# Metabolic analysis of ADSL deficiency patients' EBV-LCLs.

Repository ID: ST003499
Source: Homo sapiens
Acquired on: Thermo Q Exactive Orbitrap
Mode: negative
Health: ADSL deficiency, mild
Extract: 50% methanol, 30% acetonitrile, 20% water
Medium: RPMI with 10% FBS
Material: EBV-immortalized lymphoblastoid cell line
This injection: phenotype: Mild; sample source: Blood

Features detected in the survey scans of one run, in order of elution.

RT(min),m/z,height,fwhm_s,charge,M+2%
9.72,374.095,4.7e4,20,-,-
9.74,103.015,6.9e4,57,-,-
9.74,241.108,5.4e4,52,-,-
9.74,131.066,5.1e4,8,-,-
9.74,166.040,4.8e4,66,-,-
9.76,197.022,1.0e5,14,-,-
9.76,94.993,8.2e4,24,-,-
9.76,219.142,5.5e4,25,-,-
9.78,171.006,5.6e5,13,-,-
9.78,155.066,2.9e5,25,-,-
9.78,285.537,2.0e5,11,-,-
9.78,234.922,7.4e4,35,-,-
9.78,241.012,5.8e4,15,-,-
9.78,226.049,4.9e4,9,-,-
9.81,348.098,1.1e5,10,-,-
9.81,594.063,9.9e4,15,-,-
9.81,100.004,7.5e4,92,-,-
9.81,257.103,5.5e4,51,-,-
9.83,256.096,1.2e5,15,-,-
9.83,174.962,7.7e4,43,-,-
9.83,312.915,5.2e4,25,-,-
9.85,114.936,7.2e4,10,-,-
9.85,420.119,5.7e4,10,-,-
9.87,129.092,6.1e5,5,-,-
9.87,137.036,9.7e4,62,-,-
9.87,285.064,9.7e4,13,-,-
9.87,282.977,9.7e4,11,-,-
9.87,283.974,9.2e4,14,-,-
9.87,329.103,6.1e4,13,-,-
9.87,153.056,5.3e4,44,-,-
9.87,204.088,5.2e4,25,-,-
9.89,87.009,3.6e5,45,-,-
9.89,239.014,2.4e5,11,-,-
9.89,359.956,1.5e5,14,-,-
9.89,191.995,1.1e5,14,-,-
9.89,288.076,6.5e4,13,-,-
9.89,249.109,5.6e4,15,-,-
9.91,253.970,2.5e5,14,-,-
9.91,148.005,2.4e5,14,-,-
9.91,192.990,1.3e5,14,-,-
9.91,231.987,1.0e5,14,-,-
9.91,331.072,7.8e4,23,-,-
9.91,425.906,7.1e4,11,-,-
9.91,344.979,5.8e4,9,-,-
9.91,279.007,5.7e4,5,-,-
9.91,297.056,4.8e4,11,-,-
9.93,80.917,3.1e5,47,-,-
9.93,319.941,1.6e5,13,-,-
9.93,272.884,1.2e5,32,-,-
9.93,359.934,8.5e4,13,-,-
9.93,140.978,8.4e4,43,-,-
9.93,310.902,7.9e4,30,-,-
9.93,200.986,5.3e4,25,-,-
9.93,347.103,4.9e4,20,-,-
9.93,219.190,4.8e4,13,-,-
9.93,262.908,4.7e4,22,-,-
9.95,95.980,5.7e5,123,-,-
9.95,76.970,3.8e5,39,-,-
9.95,203.834,1.5e5,105,-,-
9.95,142.917,1.5e5,51,-,-
9.95,224.763,9.6e4,52,-,-
9.95,313.932,9.5e4,33,-,-
9.95,400.868,7.3e4,19,-,-
9.95,134.973,6.1e4,25,-,-
9.95,247.083,5.5e4,43,-,-
9.95,213.977,5.4e4,11,-,-
9.97,129.092,6.1e5,9,-,-
9.97,116.929,4.0e5,52,-,-
9.97,188.939,1.6e5,40,-,-
9.97,252.884,1.4e5,33,-,-
9.97,195.906,1.1e5,40,-,-
9.97,294.904,1.1e5,32,-,-
9.97,233.924,1.0e5,32,-,-
9.97,114.936,7.2e4,6,-,-
9.97,160.849,6.3e4,28,-,-
9.97,203.093,5.0e4,20,-,-
10.00,156.943,1.3e5,46,-,-
10.00,206.950,9.9e4,40,-,-
10.00,139.040,5.8e4,56,-,-
10.00,159.103,5.0e4,19,-,-
10.02,193.035,1.8e5,26,-,-
10.02,276.064,1.5e5,8,-,-
10.02,254.882,1.4e5,42,-,-
10.02,83.036,8.2e4,43,-,-
10.04,378.973,1.2e5,6,-,-
10.04,313.001,1.2e5,8,-,-
10.04,94.993,9.1e4,18,-,-
10.04,322.114,8.4e4,12,-,-
10.04,302.073,5.4e4,9,-,-
10.06,273.008,2.6e5,9,-,-
10.06,325.126,6.4e4,17,-,-
10.06,397.070,6.4e4,6,-,-
10.06,334.106,5.3e4,17,-,-
10.08,230.040,2.6e5,28,-,-
10.08,374.245,9.7e4,25,-,-
10.08,397.005,8.2e4,9,-,-
10.08,298.046,7.6e4,10,-,-
10.08,219.208,6.2e4,25,-,-
10.08,253.217,5.2e4,40,-,-
10.08,83.014,5.2e4,17,-,-
10.10,168.043,6.1e5,16,-,-
10.10,357.077,2.0e5,10,-,-
10.10,255.088,6.3e4,57,-,-
10.12,207.036,5.7e5,24,-,-
10.12,73.029,4.8e5,6,-,-
10.12,403.556,4.0e5,12,-,-
10.12,239.077,1.6e5,19,-,-
10.12,366.152,1.0e5,9,-,-
10.12,404.058,9.1e4,8,-,-
10.12,114.936,8.1e4,11,-,-
10.14,335.095,4.2e5,18,-,-
10.14,145.085,1.6e5,14,-,-
10.14,817.268,1.4e5,9,-,-
10.14,503.147,1.3e5,10,-,-
10.14,145.041,1.0e5,18,-,-
10.14,243.027,8.7e4,18,-,-
10.14,264.161,8.5e4,6,-,-
10.14,145.037,8.1e4,7,-,-
10.14,183.018,7.5e4,18,-,-
10.14,650.219,7.1e4,12,-,-
10.14,219.141,7.0e4,33,-,-
10.14,115.921,6.5e4,12,-,-
10.16,229.044,5.2e5,18,-,-
10.16,385.147,5.0e5,14,1,-
10.16,145.070,3.9e5,15,-,-
10.16,808.120,1.7e5,11,-,-
10.16,145.109,1.2e5,7,-,-
10.18,692.252,6.4e4,7,-,-
10.18,475.148,6.3e4,6,-,-
10.20,125.036,4.7e5,15,-,-
10.20,125.900,3.6e5,44,-,-
10.20,356.150,3.3e5,12,1,-
10.20,649.216,3.3e5,10,-,-
10.20,201.019,3.1e5,12,-,-
10.20,107.025,2.1e5,14,-,-
10.20,265.021,1.4e5,15,-,-
10.20,97.030,7.1e4,13,-,-
10.20,243.039,7.0e4,9,-,-
10.23,109.041,1.5e5,16,-,-
10.23,524.201,1.1e5,9,-,-
10.23,433.072,1.1e5,12,-,-
10.23,131.031,1.0e5,7,-,-
10.23,131.060,8.1e4,9,-,-
10.23,329.078,6.8e4,11,-,-
10.23,198.023,5.8e4,10,-,-
10.25,145.079,5.0e5,12,-,-
10.25,96.009,3.7e5,81,-,-
10.25,803.252,1.2e5,7,-,-
10.25,144.078,1.2e5,12,-,-
10.25,221.150,9.7e4,30,-,-
10.25,103.004,7.0e4,5,-,-
10.27,145.044,5.7e5,16,-,-
10.27,467.149,4.6e5,10,1,-
10.27,93.009,2.0e5,118,-,-
10.27,82.030,1.4e5,35,-,-
10.27,145.073,1.2e5,15,-,-
10.27,371.131,1.2e5,15,-,-
10.27,213.049,6.2e4,12,-,-
10.27,181.087,6.0e4,67,-,-
10.29,111.020,4.3e5,16,-,-
10.29,95.025,3.0e5,18,-,-
10.29,635.200,2.4e5,11,-,-
10.29,489.131,9.9e4,10,-,-
10.29,329.087,6.7e4,12,-,-
10.29,126.020,5.8e4,21,-,-
10.31,129.092,6.6e5,64,-,-
10.31,132.043,2.4e5,13,-,-
10.31,453.134,1.9e5,8,-,-
10.31,97.041,1.5e5,112,-,-
10.31,263.100,1.3e5,9,-,-
10.31,621.185,1.3e5,8,-,-
10.31,510.185,6.9e4,10,-,-
10.33,285.082,6.3e5,10,1,-
10.33,321.080,2.0e5,11,-,-
10.33,131.062,1.3e5,9,-,-
10.33,249.055,1.1e5,13,-,-
10.33,306.011,1.0e5,14,-,-
10.33,137.024,9.1e4,9,-,-
10.33,487.178,7.4e4,15,-,-
10.33,99.020,7.1e4,20,-,-
10.33,159.030,6.6e4,16,-,-
10.33,283.119,5.9e4,6,-,-
10.35,72.009,8.1e4,19,-,-
10.35,342.134,7.0e4,10,-,-
10.35,475.115,6.7e4,5,-,-
10.35,187.004,5.9e4,11,-,-
10.35,219.209,5.7e4,16,-,-
10.35,154.037,5.0e4,14,-,-
10.35,131.054,5.0e4,8,-,-
10.37,305.012,6.3e5,13,-,-
10.37,193.021,2.4e5,10,-,-
10.37,343.062,1.4e5,10,-,-
10.37,215.029,1.4e5,11,-,-
10.37,137.036,1.1e5,10,-,-
10.37,239.129,8.9e4,105,-,-
10.37,352.137,6.9e4,9,-,-
10.37,307.009,5.9e4,6,-,-
10.37,177.023,5.3e4,8,-,-
10.37,127.015,5.2e4,87,-,-
10.37,208.098,4.9e4,13,-,-
